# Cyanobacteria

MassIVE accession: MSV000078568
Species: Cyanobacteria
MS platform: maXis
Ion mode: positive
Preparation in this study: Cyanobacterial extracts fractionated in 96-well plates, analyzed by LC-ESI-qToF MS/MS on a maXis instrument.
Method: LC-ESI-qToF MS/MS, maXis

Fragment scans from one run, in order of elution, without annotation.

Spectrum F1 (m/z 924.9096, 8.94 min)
226.952 (25), 294.945 (5), 311.936 (5), 362.933 (5), 430.914 (5), 494.567 (100), 495.568 (38), 496.573 (18), 503.251 (6), 509.577 (5), 565.232 (5), 607.255 (7), 651.874 (5), 653.318 (5), 922.003 (8), 922.048 (7), 923.025 (6), 924.910 (8)

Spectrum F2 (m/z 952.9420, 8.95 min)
117.070 (10), 226.954 (30), 321.178 (10), 331.199 (9), 431.923 (14), 520.583 (11), 522.521 (9), 522.598 (100), 523.601 (46), 524.607 (20), 611.255 (10), 629.232 (13), 670.259 (10), 770.847 (10), 779.794 (9), 949.638 (9), 950.671 (12), 952.935 (21)

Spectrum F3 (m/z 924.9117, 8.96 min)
158.960 (5), 226.953 (20), 227.956 (8), 294.938 (5), 326.874 (5), 430.920 (7), 494.566 (100), 495.570 (53), 496.577 (7), 498.897 (5), 608.259 (4), 624.262 (4), 636.294 (4), 650.845 (6), 685.270 (9), 686.257 (8), 922.016 (17), 924.906 (9)

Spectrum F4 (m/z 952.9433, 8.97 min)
226.952 (52), 362.926 (13), 366.910 (12), 430.918 (15), 498.908 (19), 514.244 (10), 514.784 (11), 520.416 (12), 522.596 (100), 523.602 (74), 524.601 (10), 629.234 (12), 630.248 (10), 678.905 (12), 720.844 (10), 784.831 (11), 949.635 (15), 952.948 (19)

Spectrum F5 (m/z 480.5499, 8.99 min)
91.113 (5), 179.174 (5), 212.111 (5), 216.918 (6), 226.951 (5), 242.285 (11), 257.308 (6), 275.131 (7), 278.090 (5), 325.171 (6), 381.292 (5), 417.259 (6), 464.519 (7), 478.496 (9), 478.796 (5), 480.551 (100)

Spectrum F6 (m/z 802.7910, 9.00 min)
158.963 (29), 159.971 (9), 226.951 (100), 227.962 (10), 237.039 (9), 294.947 (9), 362.930 (36), 364.924 (9), 397.226 (10), 430.916 (19), 431.914 (9), 441.297 (9), 498.898 (10), 533.893 (9), 566.879 (14), 568.893 (9), 619.478 (9), 709.375 (9)

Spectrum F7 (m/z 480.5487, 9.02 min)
137.055 (7), 139.076 (8), 200.976 (6), 228.266 (6), 243.937 (8), 256.260 (5), 256.305 (6), 281.295 (6), 320.283 (6), 343.127 (6), 366.735 (6), 381.300 (5), 395.439 (7), 401.242 (6), 411.037 (6), 462.526 (5), 478.491 (6), 480.549 (100)

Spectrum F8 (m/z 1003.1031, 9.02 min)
135.006 (8), 158.968 (10), 226.949 (36), 227.958 (9), 294.939 (10), 362.919 (8), 420.872 (8), 438.521 (7), 447.896 (10), 456.834 (11), 458.844 (12), 494.564 (100), 495.569 (48), 496.569 (8), 498.900 (13), 541.174 (7), 566.898 (11), 702.871 (15)

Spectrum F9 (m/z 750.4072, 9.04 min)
693.345 (4), 709.381 (100), 710.384 (42), 711.381 (51), 712.385 (17)

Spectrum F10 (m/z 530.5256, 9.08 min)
106.970 (4), 158.964 (5), 163.151 (3), 226.953 (27), 227.953 (5), 242.844 (3), 252.877 (3), 325.027 (3), 328.922 (3), 345.191 (3), 362.925 (12), 399.377 (3), 498.902 (4), 526.839 (3), 527.540 (3), 528.549 (3), 528.791 (3), 530.528 (100)

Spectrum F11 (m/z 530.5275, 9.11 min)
128.952 (4), 158.963 (19), 159.964 (4), 226.952 (39), 228.955 (8), 251.231 (4), 310.893 (6), 326.947 (4), 346.787 (5), 352.773 (4), 352.903 (9), 362.921 (9), 430.923 (6), 463.435 (5), 496.339 (4), 498.894 (5), 526.812 (5), 530.526 (100)

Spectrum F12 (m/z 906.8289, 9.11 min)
158.964 (15), 226.953 (100), 226.987 (12), 227.953 (17), 253.203 (7), 362.927 (36), 430.919 (15), 462.199 (10), 498.896 (11), 566.882 (9), 607.270 (7), 634.874 (17), 636.879 (8), 663.288 (9), 768.495 (7), 770.862 (21), 903.569 (8), 904.569 (15)

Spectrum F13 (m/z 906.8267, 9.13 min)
158.967 (12), 226.952 (100), 294.939 (10), 362.928 (26), 430.914 (23), 494.230 (8), 494.562 (8), 523.233 (8), 566.896 (9), 625.259 (7), 634.879 (29), 635.896 (9), 702.866 (18), 770.854 (31), 838.851 (8), 845.438 (8), 903.561 (9), 904.564 (8)

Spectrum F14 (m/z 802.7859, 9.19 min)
158.962 (18), 226.951 (100), 227.001 (8), 249.180 (8), 295.198 (7), 352.891 (7), 362.926 (22), 430.916 (22), 494.559 (7), 498.907 (17), 499.037 (7), 566.890 (8), 567.895 (10), 583.573 (8), 693.790 (7), 709.442 (7), 737.249 (9), 798.662 (7)

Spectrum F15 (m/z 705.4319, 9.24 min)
110.942 (13), 158.964 (43), 226.952 (100), 289.099 (17), 294.941 (28), 345.163 (32), 362.928 (61), 402.227 (13), 430.915 (80), 431.921 (18), 432.918 (16), 439.194 (18), 495.265 (28), 498.897 (25), 566.883 (37), 663.442 (35), 703.445 (26), 705.436 (23)

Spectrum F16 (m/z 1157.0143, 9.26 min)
226.948 (9), 362.923 (6), 430.147 (5), 430.925 (5), 494.355 (4), 494.565 (100), 495.569 (54), 496.572 (7), 685.437 (7), 838.838 (6), 838.892 (4), 902.298 (4), 1157.015 (16)

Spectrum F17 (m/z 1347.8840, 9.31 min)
430.913 (4), 685.436 (100), 686.441 (46), 687.445 (12), 1347.878 (16)

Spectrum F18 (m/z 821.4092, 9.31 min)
158.965 (19), 161.104 (11), 163.123 (7), 200.957 (8), 226.949 (19), 228.967 (8), 326.882 (7), 430.916 (14), 488.328 (9), 552.171 (7), 685.432 (100), 685.668 (8), 686.439 (48), 687.451 (16), 753.465 (7), 770.872 (8), 819.558 (7), 821.410 (8)

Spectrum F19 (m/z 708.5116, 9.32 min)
226.954 (9), 430.931 (7), 439.203 (30), 440.208 (10), 495.265 (100), 496.268 (24), 497.275 (12), 551.326 (55), 552.332 (16), 607.387 (21), 608.396 (14), 663.453 (54), 664.455 (51), 665.454 (8), 669.452 (11), 706.146 (8), 706.489 (7), 708.510 (77)

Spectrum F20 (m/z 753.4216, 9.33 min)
226.953 (8), 422.809 (4), 685.434 (100), 686.438 (38), 686.545 (4), 687.440 (5), 689.971 (4), 693.344 (7), 695.338 (8), 696.348 (6), 709.379 (92), 710.383 (66), 711.379 (80), 712.377 (23), 713.389 (10), 714.373 (5), 751.518 (4), 753.418 (14)

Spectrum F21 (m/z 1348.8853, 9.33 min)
685.435 (100), 686.436 (50), 687.441 (14), 1348.881 (12)

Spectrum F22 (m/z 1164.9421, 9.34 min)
158.962 (5), 226.952 (17), 336.932 (5), 362.932 (7), 496.573 (5), 498.895 (17), 685.435 (100), 686.351 (5), 686.437 (45), 686.555 (4), 687.437 (12), 1164.950 (23)

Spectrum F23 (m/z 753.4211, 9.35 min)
94.063 (6), 226.951 (17), 362.925 (5), 685.436 (100), 686.441 (47), 687.443 (8), 688.436 (5), 694.365 (8), 709.379 (83), 710.384 (59), 711.381 (92), 712.383 (42), 713.379 (9), 714.400 (5), 753.423 (13)

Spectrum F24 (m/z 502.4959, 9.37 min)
159.977 (2), 184.886 (3), 226.951 (8), 228.956 (2), 244.049 (2), 252.875 (3), 257.133 (2), 302.189 (2), 313.101 (2), 362.932 (4), 364.939 (2), 368.992 (2), 388.846 (4), 430.019 (2), 435.688 (2), 499.354 (3), 500.522 (5), 502.497 (100)

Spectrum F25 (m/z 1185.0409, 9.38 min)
226.952 (18), 320.871 (9), 362.932 (10), 430.913 (11), 499.950 (9), 520.440 (10), 522.385 (10), 522.598 (100), 522.772 (9), 523.602 (40), 524.599 (20), 566.894 (14), 685.444 (11), 686.455 (16), 799.745 (10), 903.883 (9), 1120.630 (9), 1185.045 (19)

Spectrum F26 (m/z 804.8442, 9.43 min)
146.117 (100), 147.117 (11), 158.955 (6), 219.100 (8), 226.950 (61), 227.950 (9), 259.101 (7), 294.952 (6), 302.173 (7), 362.925 (9), 430.912 (17), 498.894 (9), 503.871 (6), 522.582 (9), 551.452 (6), 559.153 (7), 634.893 (10), 782.610 (6)

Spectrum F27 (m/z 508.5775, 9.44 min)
98.102 (3), 158.964 (3), 163.151 (3), 252.876 (3), 256.260 (5), 256.296 (4), 257.927 (4), 323.317 (3), 348.411 (3), 377.170 (3), 397.276 (4), 412.336 (3), 442.873 (3), 469.342 (4), 474.804 (3), 505.508 (4), 506.520 (5), 508.575 (100)

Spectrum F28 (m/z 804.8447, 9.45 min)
90.976 (7), 146.117 (100), 147.118 (12), 158.965 (12), 226.952 (59), 227.953 (11), 294.930 (12), 362.930 (23), 430.916 (20), 498.904 (14), 566.889 (12), 634.864 (12), 702.870 (8), 735.554 (7), 737.799 (10), 760.866 (8), 798.740 (8), 802.626 (9)

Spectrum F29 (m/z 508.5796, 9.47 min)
95.082 (3), 200.204 (3), 226.947 (3), 256.260 (5), 306.894 (2), 362.934 (3), 389.854 (2), 392.902 (2), 422.916 (3), 439.152 (3), 441.298 (3), 447.060 (3), 504.294 (3), 505.241 (2), 506.280 (2), 506.320 (3), 506.568 (4), 508.578 (100)

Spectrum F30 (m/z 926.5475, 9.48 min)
158.964 (33), 226.952 (96), 263.125 (48), 503.247 (49), 521.254 (32), 553.215 (32), 554.228 (25), 565.241 (85), 566.280 (34), 579.241 (23), 593.274 (100), 594.281 (45), 606.253 (29), 607.252 (48), 653.289 (64), 843.525 (25), 885.558 (51), 923.544 (32)

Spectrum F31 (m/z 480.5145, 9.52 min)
144.139 (4), 214.241 (4), 226.951 (5), 228.234 (8), 229.935 (3), 256.264 (7), 257.260 (3), 258.276 (3), 284.291 (5), 309.183 (3), 312.326 (4), 342.207 (3), 363.169 (3), 413.126 (4), 462.501 (3), 477.456 (4), 478.465 (3), 480.516 (100)

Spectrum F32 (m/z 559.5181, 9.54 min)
216.130 (5), 226.952 (10), 230.938 (6), 277.217 (8), 354.978 (6), 361.233 (5), 420.876 (6), 422.871 (6), 426.990 (6), 430.927 (6), 488.873 (6), 545.930 (7), 553.111 (5), 556.544 (7), 556.857 (5), 557.082 (5), 557.434 (8), 559.517 (100)

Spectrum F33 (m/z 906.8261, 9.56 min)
158.963 (11), 226.951 (100), 294.940 (15), 362.919 (25), 430.913 (23), 438.501 (14), 492.251 (15), 520.244 (13), 521.253 (22), 566.889 (20), 594.275 (12), 607.265 (13), 608.270 (16), 634.871 (16), 702.860 (22), 770.848 (29), 903.565 (50), 904.568 (35)

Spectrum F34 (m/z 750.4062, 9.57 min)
158.965 (10), 215.066 (6), 226.952 (12), 362.943 (6), 430.910 (12), 447.906 (6), 494.561 (9), 684.814 (6), 685.433 (15), 686.436 (10), 693.355 (14), 709.382 (100), 710.383 (39), 711.379 (54), 711.484 (8), 712.381 (28), 746.849 (6), 747.856 (9)

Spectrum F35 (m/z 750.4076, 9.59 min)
226.950 (21), 245.119 (9), 362.912 (12), 614.493 (9), 653.334 (12), 686.426 (11), 693.182 (9), 693.340 (16), 696.409 (9), 709.381 (100), 710.385 (48), 711.379 (83), 712.381 (24), 746.848 (12), 747.838 (9), 748.505 (9), 748.871 (9), 750.403 (11)

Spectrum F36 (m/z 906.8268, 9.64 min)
158.964 (11), 226.951 (100), 294.946 (10), 362.928 (25), 430.914 (19), 431.912 (13), 498.901 (15), 519.245 (10), 520.245 (16), 566.890 (33), 576.274 (9), 607.248 (11), 626.248 (10), 634.875 (25), 702.855 (23), 770.845 (16), 903.557 (38), 904.563 (26)

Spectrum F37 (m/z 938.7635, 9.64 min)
158.969 (19), 226.952 (100), 277.180 (13), 362.931 (18), 430.914 (12), 498.902 (13), 566.885 (12), 567.904 (11), 634.879 (25), 659.284 (16), 685.443 (10), 699.274 (14), 702.862 (16), 766.752 (10), 802.914 (10), 853.292 (11), 906.832 (10), 922.041 (10)

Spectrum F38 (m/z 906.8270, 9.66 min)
158.965 (12), 226.951 (100), 247.136 (11), 362.927 (56), 412.179 (10), 430.919 (23), 494.539 (10), 498.896 (11), 566.886 (17), 576.266 (10), 611.271 (9), 634.870 (25), 635.873 (14), 702.864 (43), 770.849 (17), 903.555 (20), 904.565 (12), 906.818 (12)

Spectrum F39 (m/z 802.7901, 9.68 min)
137.121 (12), 146.118 (19), 158.965 (20), 226.950 (100), 229.088 (13), 263.155 (10), 288.119 (11), 362.925 (40), 387.250 (11), 388.845 (14), 430.919 (52), 435.185 (9), 456.847 (11), 498.904 (30), 566.891 (18), 633.446 (10), 711.545 (10), 770.850 (11)

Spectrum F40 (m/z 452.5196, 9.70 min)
105.953 (7), 142.180 (4), 143.104 (5), 187.032 (4), 226.950 (8), 230.929 (5), 242.286 (5), 256.265 (5), 259.020 (8), 261.018 (6), 316.887 (5), 381.292 (6), 382.300 (10), 413.264 (9), 430.923 (6), 450.235 (7), 450.446 (4), 452.521 (100)

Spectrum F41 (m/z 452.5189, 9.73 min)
123.989 (5), 158.968 (10), 178.985 (4), 187.032 (4), 221.852 (4), 226.951 (12), 242.283 (4), 259.020 (3), 319.006 (5), 343.216 (4), 368.819 (3), 373.812 (4), 382.298 (6), 384.235 (4), 430.923 (4), 449.341 (3), 450.500 (4), 452.520 (100)

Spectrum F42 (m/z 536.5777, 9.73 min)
95.084 (7), 146.108 (8), 173.140 (8), 197.132 (6), 200.958 (8), 226.954 (9), 265.964 (6), 268.143 (7), 270.292 (7), 284.298 (9), 284.343 (7), 294.946 (6), 360.303 (7), 444.373 (8), 445.373 (8), 526.834 (7), 534.561 (10), 536.575 (100)

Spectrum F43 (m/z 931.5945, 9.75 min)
226.950 (12), 503.250 (10), 521.249 (6), 565.240 (28), 566.246 (9), 567.254 (5), 593.274 (21), 594.276 (9), 606.248 (5), 607.250 (14), 653.292 (17), 654.300 (11), 799.540 (9), 800.545 (5), 843.537 (5), 885.554 (7), 886.549 (7), 931.590 (100)

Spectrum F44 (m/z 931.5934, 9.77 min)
226.954 (13), 565.247 (47), 566.249 (20), 566.280 (10), 567.298 (10), 593.274 (47), 594.275 (18), 595.270 (9), 606.248 (14), 607.250 (41), 608.254 (17), 653.297 (54), 654.307 (13), 655.303 (11), 800.543 (15), 885.558 (14), 886.551 (14), 931.591 (100)

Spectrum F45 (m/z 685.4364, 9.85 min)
158.965 (2), 219.176 (3), 226.948 (7), 308.207 (2), 326.870 (2), 398.238 (2), 453.335 (2), 459.198 (2), 566.886 (3), 567.825 (2), 600.138 (3), 617.510 (4), 620.526 (3), 634.884 (2), 648.030 (2), 651.419 (2), 683.434 (5), 685.436 (100)

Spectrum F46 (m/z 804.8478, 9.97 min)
146.120 (18), 158.963 (21), 226.952 (100), 247.144 (9), 294.943 (18), 362.928 (17), 362.974 (10), 430.917 (24), 498.904 (20), 553.488 (9), 566.901 (12), 572.848 (9), 634.873 (21), 660.829 (9), 671.581 (10), 702.872 (12), 801.643 (15), 801.737 (9)

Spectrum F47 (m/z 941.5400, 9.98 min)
158.965 (17), 226.951 (100), 294.935 (15), 362.931 (35), 430.920 (28), 498.904 (13), 499.222 (15), 499.913 (14), 522.603 (13), 537.233 (16), 562.249 (13), 566.893 (29), 571.234 (15), 594.494 (13), 702.858 (13), 935.429 (13), 939.677 (17), 941.551 (41)

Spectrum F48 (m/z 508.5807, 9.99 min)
144.137 (4), 174.961 (5), 226.950 (6), 228.227 (4), 252.887 (5), 256.260 (6), 256.303 (3), 276.933 (4), 301.214 (4), 306.895 (3), 326.907 (4), 371.171 (3), 376.253 (3), 434.883 (3), 505.524 (6), 506.313 (3), 506.565 (5), 508.583 (100)

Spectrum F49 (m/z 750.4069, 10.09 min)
158.963 (19), 226.953 (32), 273.205 (10), 358.213 (9), 486.332 (8), 662.344 (8), 669.210 (9), 695.361 (11), 702.430 (8), 702.861 (10), 709.380 (100), 710.377 (31), 711.380 (57), 712.380 (18), 747.487 (8), 747.547 (9), 747.765 (8), 747.881 (9)

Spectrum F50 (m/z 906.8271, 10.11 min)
158.963 (20), 226.951 (100), 362.924 (39), 430.913 (30), 452.513 (15), 515.247 (18), 555.239 (17), 566.885 (20), 575.265 (27), 576.268 (25), 634.878 (37), 661.300 (37), 662.298 (16), 702.867 (23), 770.849 (25), 886.587 (15), 903.566 (51), 904.564 (47)

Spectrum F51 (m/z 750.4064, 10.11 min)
158.966 (8), 209.041 (7), 219.930 (8), 226.954 (19), 269.099 (8), 446.917 (8), 494.568 (11), 616.188 (8), 653.325 (8), 687.432 (8), 693.353 (18), 709.380 (100), 710.386 (31), 711.383 (77), 712.381 (24), 712.458 (9), 713.042 (9), 747.836 (14)

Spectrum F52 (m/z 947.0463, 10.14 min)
226.950 (29), 230.925 (8), 243.949 (8), 362.919 (10), 404.093 (9), 404.958 (8), 410.439 (8), 452.530 (8), 494.446 (8), 494.568 (100), 495.062 (12), 495.573 (25), 496.563 (16), 503.243 (8), 549.376 (8), 585.383 (9), 676.849 (10), 770.506 (8)

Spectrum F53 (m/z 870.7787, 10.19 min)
90.978 (9), 158.963 (17), 226.951 (100), 294.939 (15), 346.998 (13), 362.928 (19), 363.930 (13), 430.913 (38), 533.249 (10), 566.886 (33), 571.436 (11), 613.410 (10), 634.877 (19), 674.794 (10), 702.873 (10), 736.862 (10), 866.819 (12), 867.577 (12)

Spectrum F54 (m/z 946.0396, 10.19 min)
158.964 (8), 226.955 (27), 267.215 (7), 294.936 (7), 362.927 (11), 430.910 (12), 494.565 (100), 494.655 (7), 495.565 (22), 503.242 (11), 522.612 (12), 528.196 (7), 566.885 (8), 693.519 (8), 812.839 (8), 832.775 (8), 843.723 (7), 941.538 (9)

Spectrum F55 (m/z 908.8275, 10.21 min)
226.950 (100), 294.938 (20), 362.926 (37), 498.902 (23), 515.245 (28), 516.247 (20), 548.280 (21), 557.215 (24), 576.265 (39), 577.273 (28), 634.878 (51), 662.299 (73), 663.304 (38), 702.870 (19), 770.848 (39), 904.561 (80), 905.566 (70), 906.568 (31)

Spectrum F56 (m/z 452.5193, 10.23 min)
144.984 (8), 184.890 (6), 187.037 (8), 200.204 (10), 216.929 (8), 226.951 (13), 228.235 (7), 242.276 (7), 256.295 (7), 261.030 (6), 271.169 (7), 276.928 (7), 315.198 (6), 410.887 (7), 416.757 (7), 449.198 (8), 449.457 (7), 452.516 (100)

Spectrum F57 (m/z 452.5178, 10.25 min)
135.050 (5), 158.960 (9), 160.985 (5), 162.940 (6), 187.032 (8), 216.924 (9), 226.952 (10), 258.212 (5), 261.029 (8), 317.906 (5), 342.297 (6), 360.315 (5), 379.270 (8), 381.291 (5), 382.327 (6), 399.956 (5), 450.742 (5), 452.516 (100)

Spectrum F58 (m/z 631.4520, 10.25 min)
122.091 (9), 158.964 (41), 226.952 (73), 227.953 (8), 254.290 (7), 362.927 (100), 373.221 (8), 430.916 (42), 448.906 (7), 498.907 (25), 530.523 (8), 563.465 (72), 564.466 (24), 564.719 (7), 587.471 (9), 628.816 (7), 629.463 (7), 629.519 (7)

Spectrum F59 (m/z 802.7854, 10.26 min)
135.054 (12), 136.111 (11), 158.959 (15), 200.956 (12), 226.952 (100), 263.126 (9), 336.940 (9), 362.930 (20), 430.915 (60), 498.904 (26), 521.580 (10), 522.604 (12), 563.334 (9), 566.884 (16), 634.867 (11), 734.115 (9), 758.697 (9), 770.847 (15)

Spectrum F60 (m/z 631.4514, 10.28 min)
90.976 (8), 158.965 (43), 226.951 (100), 227.952 (9), 286.948 (8), 293.007 (9), 294.938 (12), 296.143 (8), 336.322 (8), 362.923 (46), 429.148 (8), 430.914 (65), 498.904 (15), 563.465 (41), 563.570 (8), 564.466 (26), 566.880 (13), 572.340 (9)

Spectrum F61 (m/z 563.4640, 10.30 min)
123.080 (9), 158.962 (41), 158.988 (8), 226.950 (100), 278.936 (8), 284.290 (9), 294.941 (22), 294.976 (8), 313.276 (8), 362.928 (100), 362.975 (11), 363.930 (14), 379.253 (9), 430.914 (32), 498.895 (11), 560.533 (13), 561.477 (20), 563.464 (53)

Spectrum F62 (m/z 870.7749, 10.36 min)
158.962 (16), 226.951 (100), 290.930 (10), 294.940 (12), 352.900 (8), 362.926 (39), 430.909 (19), 472.892 (9), 488.768 (8), 495.559 (9), 498.902 (14), 522.604 (8), 547.327 (8), 561.408 (8), 566.891 (10), 567.904 (8), 634.884 (11), 702.857 (12)

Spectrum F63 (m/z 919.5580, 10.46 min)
226.952 (12), 362.927 (6), 478.267 (9), 491.244 (11), 494.565 (18), 495.569 (9), 503.245 (6), 506.271 (10), 518.232 (8), 519.239 (6), 535.246 (10), 536.238 (13), 563.264 (12), 564.270 (9), 578.286 (14), 622.274 (7), 651.282 (7), 919.559 (100)

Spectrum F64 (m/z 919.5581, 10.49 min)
226.951 (10), 477.265 (12), 506.272 (10), 507.276 (7), 518.233 (9), 519.276 (6), 535.239 (7), 535.268 (10), 536.239 (8), 563.265 (11), 564.269 (8), 578.287 (13), 591.259 (7), 604.272 (12), 609.276 (7), 622.277 (10), 901.542 (7), 919.562 (100)

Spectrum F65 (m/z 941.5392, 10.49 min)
158.965 (9), 226.952 (31), 362.924 (10), 430.917 (9), 499.215 (9), 527.249 (11), 553.227 (9), 557.213 (11), 558.221 (14), 571.234 (9), 572.238 (9), 585.250 (14), 613.231 (8), 644.261 (8), 673.263 (13), 923.533 (12), 924.539 (10), 941.542 (100)

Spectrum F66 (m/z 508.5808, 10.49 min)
220.220 (4), 226.944 (4), 256.299 (7), 259.122 (4), 270.311 (5), 280.308 (4), 284.296 (3), 380.388 (4), 441.331 (4), 443.315 (4), 464.528 (6), 501.198 (4), 505.486 (6), 505.809 (4), 506.462 (4), 506.562 (5), 506.604 (4), 508.580 (100)

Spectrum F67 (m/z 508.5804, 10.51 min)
180.946 (4), 226.946 (10), 242.927 (3), 254.286 (4), 257.259 (4), 257.307 (4), 306.883 (3), 312.329 (4), 369.985 (4), 373.027 (4), 385.679 (5), 439.775 (5), 464.515 (4), 502.131 (4), 505.464 (6), 506.488 (4), 506.567 (10), 508.579 (100)

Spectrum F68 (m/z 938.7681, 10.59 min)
158.963 (25), 226.953 (100), 499.207 (35), 500.212 (27), 522.596 (23), 537.227 (30), 557.211 (33), 558.221 (41), 571.228 (24), 585.253 (44), 586.249 (24), 594.219 (26), 613.238 (34), 627.254 (23), 643.248 (37), 644.258 (36), 865.531 (23), 923.524 (28)

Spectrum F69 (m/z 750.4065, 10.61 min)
693.345 (7), 695.347 (4), 709.380 (100), 710.381 (56), 711.379 (47), 712.380 (27), 713.383 (5)

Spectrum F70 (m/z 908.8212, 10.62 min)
158.963 (19), 226.953 (100), 362.925 (17), 430.913 (20), 460.228 (15), 461.230 (12), 494.561 (13), 498.903 (24), 521.245 (23), 540.246 (11), 566.892 (13), 634.877 (25), 662.299 (11), 702.860 (12), 770.852 (18), 904.567 (29), 905.572 (32), 906.579 (19)

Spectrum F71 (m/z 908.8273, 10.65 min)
158.961 (18), 226.952 (100), 294.944 (13), 362.929 (22), 430.916 (23), 498.900 (19), 507.228 (13), 520.243 (26), 521.252 (25), 557.250 (13), 566.884 (13), 634.876 (48), 703.867 (14), 770.848 (17), 771.851 (14), 904.563 (31), 905.563 (34), 906.559 (16)

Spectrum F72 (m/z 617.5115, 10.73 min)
158.966 (5), 226.950 (10), 242.913 (6), 279.197 (7), 302.857 (6), 334.858 (6), 362.928 (10), 430.903 (5), 430.978 (6), 457.836 (6), 466.216 (9), 495.564 (5), 548.367 (5), 557.502 (5), 570.491 (5), 614.950 (6), 615.493 (10), 617.513 (100)

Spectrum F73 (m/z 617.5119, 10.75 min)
120.992 (5), 158.964 (12), 226.950 (7), 249.141 (5), 263.117 (5), 349.090 (5), 362.920 (6), 430.906 (9), 446.890 (5), 466.230 (5), 498.907 (6), 539.604 (5), 586.364 (6), 615.401 (5), 615.494 (11), 615.567 (8), 615.613 (5), 617.514 (100)

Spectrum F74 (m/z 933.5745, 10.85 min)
226.951 (44), 503.245 (100), 504.247 (33), 520.247 (64), 521.250 (32), 565.240 (34), 593.275 (42), 606.280 (66), 607.256 (54), 608.253 (29), 693.288 (25), 694.291 (23), 885.549 (23), 886.554 (35), 887.559 (35), 888.568 (26), 931.592 (39), 933.573 (68)
